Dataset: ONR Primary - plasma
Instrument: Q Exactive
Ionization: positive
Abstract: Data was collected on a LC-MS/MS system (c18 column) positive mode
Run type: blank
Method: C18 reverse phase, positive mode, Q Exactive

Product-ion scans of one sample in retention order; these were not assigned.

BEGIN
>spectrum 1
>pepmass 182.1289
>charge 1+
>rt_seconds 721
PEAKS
182.1284/168
173.9727/31
150.9575/127
141.9835/349
140.9918/73
118.9675/999
117.9755/72
116.9720/176
100.9568/89
59.9307/56
END

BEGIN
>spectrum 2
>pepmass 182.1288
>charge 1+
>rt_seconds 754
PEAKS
182.1286/238
173.9729/23
150.9568/108
141.9834/308
140.9913/30
139.9879/25
118.9674/999
117.9757/93
116.9721/192
100.9568/122
59.9307/26
END

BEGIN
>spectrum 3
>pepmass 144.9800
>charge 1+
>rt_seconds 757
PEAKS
144.9819/22
122.9630/20
121.9662/999
120.9650/28
103.9555/106
103.0868/27
62.9295/186
END

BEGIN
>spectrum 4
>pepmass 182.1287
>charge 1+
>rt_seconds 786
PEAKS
182.1284/209
150.9573/107
141.9833/277
140.9915/30
118.9674/999
117.9754/36
116.9718/165
100.9568/78
59.9306/32
END

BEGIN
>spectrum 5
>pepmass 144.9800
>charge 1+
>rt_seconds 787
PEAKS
144.9823/20
121.9662/999
103.9555/174
103.0864/22
62.9295/157
END

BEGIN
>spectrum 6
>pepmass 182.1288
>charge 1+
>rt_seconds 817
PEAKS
182.1291/242
150.9575/105
141.9834/256
140.9913/26
139.9878/22
126.1029/23
118.9675/999
117.9754/90
116.9718/139
100.9567/83
59.9309/57
END

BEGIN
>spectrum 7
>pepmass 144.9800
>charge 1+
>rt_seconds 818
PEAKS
144.9823/32
121.9662/999
103.9556/139
62.9295/183
END

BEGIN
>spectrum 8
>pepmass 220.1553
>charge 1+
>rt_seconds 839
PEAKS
220.1561/286
195.8413/31
193.1445/39
156.9696/999
155.9339/319
147.0118/40
138.9591/179
137.9226/128
126.1025/33
113.9637/147
99.9947/35
90.9478/30
77.8734/29
73.0173/31
72.9375/54
62.0581/28
END

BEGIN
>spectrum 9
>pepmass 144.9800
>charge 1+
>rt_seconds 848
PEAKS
144.9822/30
121.9662/999
103.9556/144
62.9295/200
END

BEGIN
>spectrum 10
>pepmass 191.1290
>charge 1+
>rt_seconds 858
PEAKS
191.1290/999
167.9515/320
149.9404/234
148.0876/80
140.1022/54
137.0948/66
105.9632/55
98.0084/54
52.9766/49
END

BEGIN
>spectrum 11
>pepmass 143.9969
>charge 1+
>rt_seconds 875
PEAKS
134.0125/49
122.0193/638
121.9662/539
120.9809/79
120.9651/61
120.0239/90
103.9556/54
102.9702/219
102.9482/22
97.0076/48
84.9599/999
62.9295/81
END

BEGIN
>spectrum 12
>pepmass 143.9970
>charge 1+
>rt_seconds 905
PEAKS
138.9904/23
134.0125/33
122.0193/451
121.9663/53
120.9810/102
120.0238/31
102.9706/260
102.9487/29
97.0077/49
84.9598/999
END

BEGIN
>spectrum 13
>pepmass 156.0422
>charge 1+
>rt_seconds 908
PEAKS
156.0421/999
140.9519/51
132.9759/51
132.9590/62
131.9742/272
115.9639/86
114.9654/73
113.9640/479
104.8881/49
90.9477/228
74.0966/74
73.9379/69
72.9375/508
END

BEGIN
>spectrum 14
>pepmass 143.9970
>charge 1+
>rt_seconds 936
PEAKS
134.0126/21
122.0192/320
121.9662/65
120.9810/107
120.0238/101
102.9702/208
102.9477/24
97.0077/79
84.9598/999
END

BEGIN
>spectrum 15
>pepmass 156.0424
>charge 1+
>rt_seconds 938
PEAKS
156.0421/999
142.9672/51
132.9769/51
132.9593/68
131.9745/252
115.9645/70
114.9652/53
113.9638/581
90.9477/114
88.0859/43
83.0630/41
74.0967/188
72.9374/370
62.0101/41
END
